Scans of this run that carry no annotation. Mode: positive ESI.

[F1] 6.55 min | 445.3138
85.0285	5
157.0515	2
419.1867	1
445.3138	100

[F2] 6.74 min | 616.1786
184.0776	3
393.9775	3
455.9900	3
477.9989	4
540.0092	12
555.1667	3
557.1621	20
558.0275	5
558.1635	13
559.1730	5
614.1821	9
614.3328	7
616.1776	100

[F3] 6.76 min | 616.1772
351.9651	2
393.9730	7
433.2758	2
455.9903	3
477.9823	8
498.1547	3
540.0055	18
557.1665	29
557.2867	4
558.0165	9
558.1666	10
572.1464	3
614.1764	5
614.3362	13
616.1778	100

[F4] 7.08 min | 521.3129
104.1074	23
125.0001	5
184.0740	100
341.3057	4
506.3598	4

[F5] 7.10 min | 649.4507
104.1074	4
184.0740	30
185.0769	2
562.3235	3
629.1905	3
646.3674	3
647.1852	5
647.6956	3
649.4490	100

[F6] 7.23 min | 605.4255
184.0737	18
342.3079	5
465.3528	5
605.4223	100

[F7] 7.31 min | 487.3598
331.2146	6
445.2689	12
487.3589	100

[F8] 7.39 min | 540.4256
102.0904	5
104.1075	27
105.1123	8
123.1191	10
184.0738	74
185.0785	9
283.2651	39
300.2838	8
340.3209	100
341.3239	32
520.3792	6
538.3881	22
540.4238	15

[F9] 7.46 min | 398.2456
396.2393	2
398.2454	100

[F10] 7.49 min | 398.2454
398.2459	100

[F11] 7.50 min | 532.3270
102.0909	13
311.2955	100
312.2984	28
408.3463	7
532.3301	36

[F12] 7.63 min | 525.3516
184.0735	18
323.2001	4
327.2032	4
341.3050	6
523.3381	3
525.3535	100

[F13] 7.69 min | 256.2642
102.0918	13
256.2640	100

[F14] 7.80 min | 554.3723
102.0902	2
104.1071	11
184.0734	30
185.0755	3
299.1965	6
340.3227	10
369.3316	4
552.4007	8
554.3712	100

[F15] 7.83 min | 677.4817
184.0738	100
185.0750	7
677.4796	92

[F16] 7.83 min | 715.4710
184.0722	22
373.2116	27
374.2284	6
519.2643	5
715.4720	100

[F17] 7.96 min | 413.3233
311.2944	20
312.3001	4
413.3238	100

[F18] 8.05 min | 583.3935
175.1327	1
337.2086	1
519.2635	3
558.0141	1
581.3098	1
583.3927	100

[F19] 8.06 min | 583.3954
117.0936	1
389.2495	1
447.2906	1
519.2603	2
558.0181	1
563.3655	1
583.3950	100

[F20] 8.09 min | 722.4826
184.0731	34
519.2590	5
722.4807	100

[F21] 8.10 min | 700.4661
158.9674	6
184.0720	26
208.0006	7
226.9534	17
288.9254	8
517.3862	16
700.4668	100

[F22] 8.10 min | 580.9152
389.2430	100
447.2979	77
505.3374	94

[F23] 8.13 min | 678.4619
184.0738	54
185.0794	5
678.4562	100

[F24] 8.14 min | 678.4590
184.0736	47
678.4535	100

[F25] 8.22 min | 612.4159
184.0738	5
612.4182	100

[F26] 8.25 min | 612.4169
557.1663	4
612.4159	100

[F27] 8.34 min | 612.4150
157.1051	1
175.1307	1
447.2981	1
557.1633	1
609.3889	1
610.4373	1
612.4161	100

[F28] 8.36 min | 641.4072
226.9530	1
301.2122	2
638.3895	3
639.3013	1
639.3933	23
641.4075	100

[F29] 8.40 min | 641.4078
146.9816	1
184.0732	1
301.2133	1
638.3957	2
639.3217	1
639.3909	15
641.4084	100

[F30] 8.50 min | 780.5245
184.0730	11
218.9138	5
327.2319	5
778.4930	5
780.5228	100

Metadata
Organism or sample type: Mus musculus
MS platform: impact
Preparation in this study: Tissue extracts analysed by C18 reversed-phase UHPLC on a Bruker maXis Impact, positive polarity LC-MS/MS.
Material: vagina
Method: C18 RP-UHPLC positive maXis Impact
